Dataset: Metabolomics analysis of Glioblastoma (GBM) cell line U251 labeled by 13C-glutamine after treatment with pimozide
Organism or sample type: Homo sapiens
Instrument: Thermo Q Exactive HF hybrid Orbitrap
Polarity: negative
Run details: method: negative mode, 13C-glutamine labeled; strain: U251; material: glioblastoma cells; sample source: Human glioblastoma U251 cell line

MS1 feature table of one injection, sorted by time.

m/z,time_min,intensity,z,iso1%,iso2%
229.987,1.26,1.7e5,-,-,-
250.022,1.26,1.7e5,-,-,-
470.058,1.26,1.5e5,-,-,-
215.994,1.26,1.5e5,-,-,-
129.019,1.26,1.3e5,-,-,-
635.029,1.26,1.1e5,-,-,-
345.050,1.26,1.1e5,-,-,-
259.986,1.26,6.0e5,-,-,-
193.035,1.26,3.6e5,-,-,-
203.994,1.26,3.3e5,-,-,-
251.954,1.26,2.1e5,-,-,-
177.040,1.26,1.6e5,-,-,-
250.010,1.26,1.5e5,-,-,-
257.932,1.26,1.4e5,-,-,-
147.030,1.26,1.3e5,-,-,-
304.078,1.26,1.3e5,-,-,-
165.040,1.26,1.3e5,-,-,-
249.957,1.26,6.3e5,-,-,-
111.020,1.26,5.6e5,-,-,-
198.992,1.26,4.9e5,-,-,-
217.083,1.26,2.3e5,-,-,-
132.967,1.26,1.9e5,-,-,-
130.998,1.26,1.3e5,-,-,-
131.046,1.26,1.2e5,-,-,-
103.015,1.27,2.0e5,-,-,-
83.025,1.27,1.9e5,-,-,-
243.924,1.27,1.6e5,-,-,-
281.956,1.27,1.2e5,-,-,-
194.013,1.27,4.4e5,-,-,-
121.029,1.27,4.0e5,-,-,-
523.075,1.27,2.6e5,-,-,-
533.104,1.27,1.7e5,-,-,-
232.010,1.27,1.1e5,-,-,-
260.088,1.27,3.1e5,-,-,-
159.078,1.27,2.8e5,-,-,-
125.873,1.27,2.0e5,-,-,-
225.986,1.27,1.5e5,-,-,-
200.805,1.27,1.3e5,-,-,-
207.837,1.28,2.8e5,-,-,-
205.840,1.28,2.7e5,-,-,-
136.910,1.28,2.3e5,-,-,-
113.003,1.28,1.9e5,-,-,-
218.020,1.28,5.6e5,-,-,-
155.874,1.28,5.0e5,-,-,-
157.872,1.28,3.7e5,-,-,-
183.848,1.28,2.3e5,-,-,-
261.025,1.28,2.2e5,-,-,-
159.860,1.28,2.2e5,-,-,-
216.909,1.28,1.8e5,-,-,-
102.949,1.28,1.6e5,-,-,-
185.845,1.28,1.6e5,-,-,-
240.002,1.28,1.5e5,-,-,-
220.017,1.28,2.0e5,-,-,-
255.018,1.28,3.9e5,-,-,-
70.063,1.28,2.4e5,-,-,-
70.636,1.28,2.4e5,-,-,-
65.706,1.28,1.4e5,-,-,-
759.127,1.29,6.2e5,-,-,-
686.015,1.29,2.1e5,-,-,-
69.839,1.29,2.8e5,-,-,-
268.997,1.29,2.5e5,-,-,-
227.023,1.29,1.9e5,-,-,-
242.043,1.29,1.3e5,-,-,-
283.990,1.29,1.1e5,-,-,-
196.038,1.29,2.4e5,-,-,-
210.008,1.29,1.5e5,-,-,-
213.007,1.29,1.2e5,-,-,-
636.043,1.29,3.0e5,2,43,-
760.129,1.29,1.6e5,-,-,-
693.591,1.29,1.5e5,-,-,-
704.044,1.30,6.2e5,-,-,-
633.535,1.30,5.4e5,1,24,-
208.976,1.30,4.5e5,-,-,-
258.038,1.30,2.9e5,-,-,-
695.972,1.30,2.4e5,-,-,-
198.972,1.30,1.6e5,-,-,-
142.051,1.30,1.2e6,1,5,-
182.043,1.30,6.9e5,-,-,-
116.072,1.30,6.6e5,-,-,-
628.558,1.30,4.3e5,-,-,-
64.978,1.30,1.5e5,-,-,-
302.533,1.30,1.4e5,-,-,-
545.448,1.30,1.3e5,-,-,-
228.049,1.30,1.4e5,-,-,-
164.986,1.30,1.5e5,-,-,-
644.030,1.31,8.2e5,1,18,7
347.075,1.31,8.1e5,1,17,34
726.028,1.31,3.9e5,1,26,-
266.958,1.31,2.6e5,-,-,-
212.971,1.31,2.4e5,-,-,-
570.977,1.31,1.9e5,2,51,-
409.066,1.31,1.8e5,-,-,-
128.942,1.31,1.8e5,-,-,-
347.481,1.31,1.4e5,-,-,-
705.047,1.31,1.3e5,-,-,-
697.968,1.31,1.3e5,-,-,-
253.093,1.31,1.2e5,-,-,-
177.982,1.31,7.2e5,-,-,-
289.069,1.31,7.0e5,1,10,29
357.103,1.31,3.8e5,-,-,-
264.940,1.31,2.4e5,-,-,-
151.395,1.31,1.6e5,-,-,-
222.044,1.31,1.5e5,-,-,-
254.981,1.31,1.4e5,-,-,-
256.997,1.31,1.2e5,-,-,-
299.098,1.31,4.4e5,1,10,-
230.007,1.31,1.7e5,-,-,-
242.981,1.31,1.3e5,-,-,-
228.010,1.31,4.6e5,-,-,-
158.046,1.31,3.4e5,-,-,-
248.077,1.31,1.7e5,-,-,-
398.131,1.32,1.5e5,-,-,-
200.000,1.32,1.3e5,-,-,-
181.072,1.32,8.7e5,1,5,-
202.072,1.32,1.7e5,-,-,-
200.056,1.32,1.3e5,-,-,-
296.086,1.32,3.5e5,-,-,-
207.014,1.32,2.6e5,-,-,-
65.706,1.32,1.3e5,-,-,-
218.067,1.33,4.3e5,-,-,-
372.071,1.33,3.3e5,-,-,-
164.957,1.33,2.3e5,-,-,-
70.063,1.33,1.9e5,-,-,-
156.925,1.33,1.8e5,-,-,-
70.636,1.33,1.8e5,-,-,-
206.001,1.33,1.6e5,-,-,-
158.847,1.33,9.3e5,-,-,-
166.833,1.33,5.4e5,-,-,-
247.093,1.33,3.9e5,-,-,-
157.863,1.33,2.7e5,-,-,-
201.802,1.33,2.4e5,-,-,-
159.860,1.33,1.9e5,-,-,-
128.878,1.33,1.4e5,-,-,-
275.054,1.33,1.4e5,-,-,-
186.856,1.33,1.3e5,-,-,-
125.873,1.33,1.2e5,-,-,-
138.953,1.33,1.1e5,-,-,-
155.046,1.33,9.1e5,1,7,-
83.456,1.33,2.0e5,-,-,-
207.837,1.33,1.9e5,-,-,-
205.840,1.33,1.9e5,-,-,-
118.931,1.33,1.4e5,-,-,-
302.100,1.33,1.2e5,-,-,-
225.985,1.33,4.1e5,-,-,-
216.919,1.33,1.3e5,-,-,-
167.002,1.34,9.1e5,1,3,-
475.125,1.34,2.8e5,1,13,-
168.028,1.34,1.3e5,-,-,-
231.931,1.34,1.2e5,-,-,-
578.013,1.34,1.8e5,-,-,-
463.088,1.34,1.3e5,-,-,-
144.030,1.34,1.1e5,-,-,-
217.083,1.34,9.1e5,1,10,-
243.062,1.34,2.2e5,-,-,-
77.901,1.34,2.2e5,-,-,-
177.033,1.34,2.1e5,-,-,-
297.083,1.34,1.7e5,-,-,-
582.989,1.34,1.6e5,-,-,-
155.977,1.34,1.1e5,-,-,-
233.078,1.34,8.0e5,1,11,-
261.072,1.34,7.9e5,1,12,-
149.045,1.34,7.4e5,-,-,-
189.004,1.34,3.1e5,-,-,-
263.097,1.34,1.7e5,-,-,-
115.040,1.34,1.3e5,-,-,-
221.030,1.35,3.4e5,-,-,-
339.992,1.35,1.6e5,-,-,-
233.025,1.35,1.4e5,-,-,-
227.023,1.35,1.2e5,-,-,-
465.982,1.35,3.5e5,-,-,-
595.884,1.35,3.1e5,-,-,-
264.952,1.35,3.1e5,-,-,-
216.909,1.35,2.0e5,-,-,-
214.033,1.35,1.7e5,-,-,-
311.985,1.35,1.6e5,-,-,-
523.050,1.35,1.4e5,-,-,-
597.881,1.35,1.4e5,-,-,-
436.956,1.35,1.2e5,-,-,-
625.942,1.35,4.5e5,-,-,-
145.014,1.35,4.1e5,-,-,-
503.959,1.35,3.2e5,-,-,-
258.005,1.35,2.9e5,-,-,-
177.041,1.35,2.6e5,-,-,-
98.964,1.35,2.3e5,-,-,-
447.062,1.35,1.9e5,-,-,-
218.012,1.35,1.5e5,-,-,-
115.004,1.35,1.4e5,-,-,-
559.907,1.35,1.3e5,-,-,-
138.161,1.35,1.2e5,-,-,-
61.802,1.35,1.2e5,-,-,-
198.017,1.35,5.8e5,-,-,-
200.014,1.35,1.8e5,-,-,-
240.966,1.35,1.5e5,-,-,-
105.038,1.35,1.4e5,-,-,-
585.929,1.35,1.4e5,-,-,-
74.018,1.35,1.3e5,-,-,-
79.957,1.35,1.3e5,-,-,-
205.035,1.35,1.3e5,-,-,-
66.084,1.35,1.2e5,-,-,-
520.935,1.35,1.9e5,-,-,-
308.978,1.35,1.6e5,-,-,-
127.001,1.35,1.1e5,-,-,-
504.942,1.36,5.3e5,-,-,-
129.019,1.36,5.0e5,-,-,-
116.035,1.36,1.3e5,-,-,-
485.970,1.36,1.2e5,-,-,-
543.942,1.36,7.8e5,1,16,-
603.956,1.36,7.7e5,-,-,-
532.947,1.36,4.8e5,-,-,-
508.926,1.36,2.0e5,-,-,-
462.091,1.36,1.5e5,-,-,-
535.955,1.36,1.3e5,-,-,-
63.690,1.37,2.4e5,-,-,-
521.434,1.37,1.7e5,-,-,-
487.977,1.37,1.6e5,-,-,-
264.941,1.37,3.1e5,-,-,-
172.932,1.37,2.1e5,-,-,-
266.957,1.37,3.7e5,-,-,-
282.952,1.37,2.8e5,-,-,-
549.951,1.37,1.9e5,-,-,-
225.007,1.37,3.6e5,-,-,-
529.974,1.37,1.4e5,-,-,-
117.019,1.38,1.7e5,-,-,-
279.450,1.38,1.6e5,-,-,-
533.448,1.38,1.5e5,2,69,-
194.937,1.38,3.0e5,-,-,-
271.012,1.38,2.1e5,-,-,-
238.018,1.39,1.7e5,-,-,-
237.026,1.39,3.8e5,-,-,-
333.990,1.39,2.0e5,-,-,-
196.923,1.39,1.4e5,-,-,-
347.075,1.39,9.2e5,1,13,33
409.065,1.39,8.8e5,1,14,-
532.444,1.39,3.4e5,-,-,-
161.045,1.39,1.3e5,-,-,-
357.103,1.39,6.7e5,1,14,-
520.930,1.39,2.4e5,-,-,-
239.023,1.39,1.5e5,-,-,-
164.986,1.39,1.2e5,-,-,-
130.993,1.39,1.2e5,-,-,-
520.438,1.39,1.4e5,-,-,-
326.064,1.40,1.0e6,1,12,34
290.088,1.40,8.8e5,1,13,-
269.054,1.40,2.9e5,-,-,-
311.098,1.40,2.0e5,-,-,-
318.094,1.40,2.0e5,-,-,-
149.987,1.40,2.7e5,-,-,-
135.971,1.40,1.7e5,-,-,-
420.250,1.40,2.3e5,1,23,-
386.033,1.41,4.8e5,1,12,9
280.049,1.41,2.7e5,-,-,-
299.037,1.41,2.6e5,-,-,-
253.049,1.41,1.8e5,-,-,-
285.028,1.41,1.5e5,-,-,-
102.020,1.41,3.1e5,-,-,-
207.014,1.42,5.5e5,-,-,-
71.014,1.42,1.7e5,-,-,-
306.076,1.43,1.7e5,-,-,-
149.045,1.43,9.4e5,1,6,-
247.093,1.43,3.2e5,1,8,-
457.113,1.43,2.1e5,1,23,-
336.016,1.43,1.1e5,-,-,-
255.018,1.44,1.0e6,1,10,3
475.123,1.44,4.2e5,1,23,-
334.001,1.44,1.5e5,-,-,-
263.984,1.44,1.4e5,-,-,-
158.847,1.44,1.1e5,-,-,-
164.948,1.45,2.4e5,-,-,-
87.009,1.45,9.7e5,-,-,-
177.040,1.45,8.4e5,1,7,-
229.083,1.45,3.4e5,-,-,-
128.960,1.45,5.0e5,-,-,-
74.230,1.45,1.3e5,-,-,-
219.062,1.46,1.2e5,-,-,-
197.012,1.46,1.1e6,-,-,-
304.115,1.46,1.3e5,-,-,-
198.000,1.46,2.5e5,-,-,-
86.008,1.47,1.2e5,-,-,-
322.984,1.47,1.4e5,-,-,-
446.097,1.47,1.8e5,-,-,-
283.013,1.47,2.0e5,-,-,-
160.025,1.47,1.4e5,-,-,-
464.107,1.48,7.5e5,1,17,6
381.043,1.49,3.3e5,1,7,-
146.028,1.49,1.2e5,-,-,-
287.995,1.49,1.1e5,-,-,-
318.094,1.49,2.6e5,1,8,-
331.045,1.49,1.6e5,-,-,-
373.055,1.49,1.2e5,-,-,-
273.003,1.49,2.2e5,-,-,-
547.955,1.49,1.7e5,-,-,-
167.002,1.49,1.6e5,-,-,-
143.083,1.49,1.3e5,-,-,-
175.036,1.49,9.1e5,1,5,-
260.020,1.50,1.8e5,-,-,-
329.021,1.50,7.8e5,1,12,-
524.929,1.50,2.4e5,-,-,-
299.098,1.50,2.1e5,-,-,-
190.973,1.51,6.2e5,-,-,-
192.969,1.51,2.3e5,-,-,-
310.999,1.51,1.2e5,-,-,-
160.010,1.51,1.2e5,-,-,-
442.119,1.51,1.4e5,-,-,-
304.991,1.51,1.1e6,-,-,-
222.910,1.51,2.7e5,-,-,-
268.937,1.51,1.7e5,-,-,-
454.975,1.51,1.6e5,-,-,-
308.992,1.52,4.9e5,-,-,-
320.955,1.52,3.4e5,-,-,-
445.021,1.52,3.0e5,-,-,-
661.991,1.52,2.4e5,-,-,-
133.447,1.52,2.4e5,-,-,-
132.584,1.52,2.1e5,-,-,-
151.007,1.52,2.0e5,-,-,-
72.993,1.52,6.4e5,-,-,-
161.006,1.52,5.4e5,-,-,-
252.963,1.52,9.7e5,-,-,-
230.980,1.52,6.2e5,-,-,-
267.035,1.52,6.0e5,-,-,-
177.040,1.52,2.9e5,-,-,-
232.939,1.53,5.1e5,-,-,-
230.992,1.53,2.3e5,-,-,-
136.022,1.53,2.1e5,-,-,-
198.991,1.53,3.4e5,-,-,-
243.027,1.53,2.4e5,-,-,-
478.047,1.53,3.9e5,-,-,-
197.012,1.53,2.9e5,-,-,-
222.983,1.53,1.9e5,-,-,-
225.062,1.53,2.3e5,-,-,-
420.013,1.54,7.7e5,1,10,-
162.023,1.54,6.6e5,-,-,-
645.096,1.54,1.4e5,-,-,-
441.994,1.54,1.1e5,-,-,-
390.032,1.54,4.6e5,-,-,-
173.009,1.54,3.2e5,-,-,-
380.003,1.54,1.7e5,-,-,-
111.009,1.54,1.3e5,-,-,-
113.003,1.54,1.7e5,-,-,-
160.062,1.54,1.1e5,-,-,-
132.947,1.54,1.2e5,-,-,-
336.051,1.55,1.2e5,-,-,-
438.082,1.55,4.4e5,1,20,-
128.010,1.55,1.7e5,-,-,-
271.006,1.56,3.2e5,-,-,-
210.029,1.56,1.1e5,-,-,-
523.989,1.56,9.2e5,1,14,-
211.002,1.56,6.3e5,-,-,-
233.078,1.56,3.8e5,-,-,-
483.980,1.56,3.4e5,-,-,-
494.009,1.56,2.9e5,-,-,-
182.997,1.56,2.2e5,-,-,-
628.056,1.56,2.2e5,-,-,-
532.444,1.56,1.9e5,2,40,-
257.007,1.56,1.9e5,-,-,-
582.026,1.56,1.6e5,-,-,-
545.974,1.56,1.4e5,-,-,-
485.977,1.56,1.4e5,-,-,-
331.045,1.56,1.3e5,-,-,-
448.004,1.56,6.7e5,1,14,-
158.046,1.56,2.6e5,-,-,-
164.948,1.56,1.8e5,-,-,-
128.960,1.56,4.1e5,-,-,-
463.978,1.56,1.4e5,-,-,-
126.020,1.57,1.9e5,-,-,-
318.094,1.57,1.5e5,-,-,-
144.030,1.58,5.0e5,-,-,-
304.115,1.58,4.1e5,1,13,-
146.939,1.58,3.7e5,-,-,-
406.066,1.58,2.7e5,-,-,-
171.078,1.58,2.5e5,-,-,-
104.954,1.58,1.3e5,-,-,-
92.928,1.58,1.3e5,-,-,-
167.002,1.58,9.6e5,1,5,-
216.996,1.58,2.2e5,-,-,-
285.028,1.58,1.8e5,-,-,-
376.100,1.58,3.2e5,1,20,-
154.919,1.58,1.2e5,-,-,-
180.900,1.58,1.1e5,-,-,-
217.083,1.59,1.7e5,-,-,-
226.978,1.59,1.0e6,1,3,-
73.029,1.60,1.1e5,-,-,-
134.865,1.60,4.3e5,-,-,-
331.162,1.60,1.3e5,-,-,-
99.009,1.60,1.1e5,-,-,-
247.093,1.60,5.8e5,1,13,-
132.868,1.60,4.3e5,-,-,-
558.064,1.60,2.5e5,1,21,-
265.993,1.60,2.1e5,-,-,-
74.025,1.61,7.8e5,-,-,-
104.035,1.61,6.2e5,-,-,-
204.004,1.61,4.8e5,-,-,-
315.081,1.61,4.7e5,1,6,-
530.172,1.61,3.1e5,1,22,-
288.053,1.61,3.1e5,-,-,-
244.024,1.61,2.3e5,-,-,-
245.970,1.61,2.0e5,-,-,-
182.023,1.61,1.6e5,-,-,-
230.007,1.61,1.3e5,-,-,-
111.020,1.61,5.6e5,-,-,-
147.043,1.61,2.2e5,-,-,-
